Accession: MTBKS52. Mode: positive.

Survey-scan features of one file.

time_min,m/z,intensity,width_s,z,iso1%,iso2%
12.81,111.862,7.1e0,4,-,-,-
12.82,172.978,2.4e1,6,-,-,-
12.83,166.977,1.7e1,6,-,-,-
12.83,108.961,1.4e1,7,-,-,-
12.83,147.971,9.5e0,5,-,-,-
12.84,385.303,3.7e1,5,-,-,-
12.84,101.071,3.5e1,6,-,-,-
12.84,140.954,2.9e1,5,-,-,-
12.84,125.963,1.2e1,3,-,-,-
12.84,101.018,9.3e0,4,-,-,-
12.86,158.965,8.2e1,5,-,-,-
12.87,113.014,4.3e1,11,-,-,-
12.88,158.958,7.1e1,4,-,-,-
12.89,139.025,1.3e1,5,-,-,-
12.90,112.519,3.8e1,5,-,-,-
12.90,256.907,1.3e1,4,-,-,-
12.91,139.990,5.6e1,5,-,-,-
12.92,148.965,5.1e0,4,-,-,-
12.93,144.988,1.7e1,3,-,-,-
12.93,179.003,1.0e1,5,-,-,-
12.94,186.978,7.8e1,4,-,-,-
12.95,154.968,5.7e1,5,-,-,-
12.95,610.585,6.1e0,4,-,-,-
12.96,110.020,7.1e1,4,-,-,-
12.97,165.980,3.0e1,4,-,-,-
12.97,153.980,1.5e1,5,-,-,-
12.97,158.002,1.4e1,5,-,-,-
12.99,139.993,5.9e1,3,-,-,-
13.01,140.998,4.5e1,6,-,-,-
13.01,363.291,8.2e0,5,-,-,-
13.01,137.986,7.1e0,4,-,-,-
13.01,144.975,1.7e1,6,-,-,-
13.02,111.521,6.8e1,16,-,-,-
13.02,221.042,5.1e0,5,-,-,-
13.03,158.963,8.1e1,3,-,-,-
13.03,140.954,2.7e1,5,-,-,-
13.04,101.066,2.1e1,5,-,-,-
13.04,147.945,1.0e1,3,-,-,-
13.05,143.963,6.3e1,8,-,-,-
13.05,139.986,5.0e1,4,-,-,-
13.05,137.972,1.3e1,5,-,-,-
13.05,526.524,6.1e0,4,-,-,-
13.06,115.965,1.6e1,8,-,-,-
13.06,180.970,8.4e0,5,-,-,-
13.06,422.363,7.9e0,4,-,-,-
13.06,143.001,7.6e0,4,-,-,-
13.08,138.972,8.1e0,4,-,-,-
13.09,429.316,2.1e1,4,-,-,-
13.09,100.009,1.6e1,8,-,-,-
13.10,139.016,9.1e0,4,-,-,-
13.11,142.975,2.0e1,5,-,-,-
13.12,139.989,5.3e1,3,-,-,-
13.12,473.302,1.4e1,3,-,-,-
13.12,101.010,6.7e0,5,-,-,-
13.12,113.014,3.8e1,14,-,-,-
13.12,125.988,1.1e1,7,-,-,-
13.13,139.020,1.6e1,6,-,-,-
13.13,125.962,1.5e1,6,-,-,-
13.14,154.968,5.5e1,5,-,-,-
13.14,895.484,7.8e0,3,-,-,-
13.15,113.960,2.2e1,4,-,-,-
13.15,117.964,8.2e0,6,-,-,-
13.16,110.020,6.5e1,10,-,-,-
13.17,531.369,1.6e1,4,-,-,-
13.18,165.988,4.6e1,4,-,-,-
13.18,142.995,2.1e1,4,-,-,-
13.18,174.956,4.7e0,5,-,-,-
13.19,112.518,4.2e1,4,-,-,-
13.19,165.983,3.5e1,6,-,-,-
13.20,100.510,6.4e1,49,-,-,-
13.20,140.999,3.4e1,7,-,-,-
13.20,158.006,1.8e1,4,-,-,-
13.22,114.018,1.0e1,2,-,-,-
13.22,283.240,5.1e0,5,-,-,-
13.23,110.017,5.8e1,4,-,-,-
13.23,119.012,1.1e1,4,-,-,-
13.24,153.949,1.2e1,5,-,-,-
13.25,137.966,1.4e1,8,-,-,-
13.25,138.961,6.4e0,4,-,-,-
13.28,100.504,3.5e1,4,-,-,-
13.28,144.983,2.0e1,10,-,-,-
13.28,101.006,7.0e0,5,-,-,-
13.28,110.514,7.0e0,6,-,-,-
13.29,115.966,1.6e1,5,-,-,-
13.30,575.403,1.4e1,5,-,-,-
13.31,146.988,1.2e1,3,-,-,-
13.32,274.899,1.5e1,4,-,-,-
13.34,284.907,2.3e1,7,-,-,-
13.34,236.936,1.1e1,7,-,-,-
13.35,130.967,1.0e1,5,-,-,-
13.35,221.987,5.1e0,6,-,-,-
13.36,143.963,6.8e1,15,-,-,-
13.37,195.997,3.7e1,4,-,-,-
13.37,101.072,3.4e1,10,-,-,-
13.38,111.521,7.5e1,12,-,-,-
13.39,113.016,4.1e1,9,-,-,-
13.39,256.897,1.5e1,10,-,-,-
13.39,604.593,5.8e0,4,-,-,-
13.39,112.114,5.1e0,4,-,-,-
13.39,110.017,6.4e1,3,-,-,-
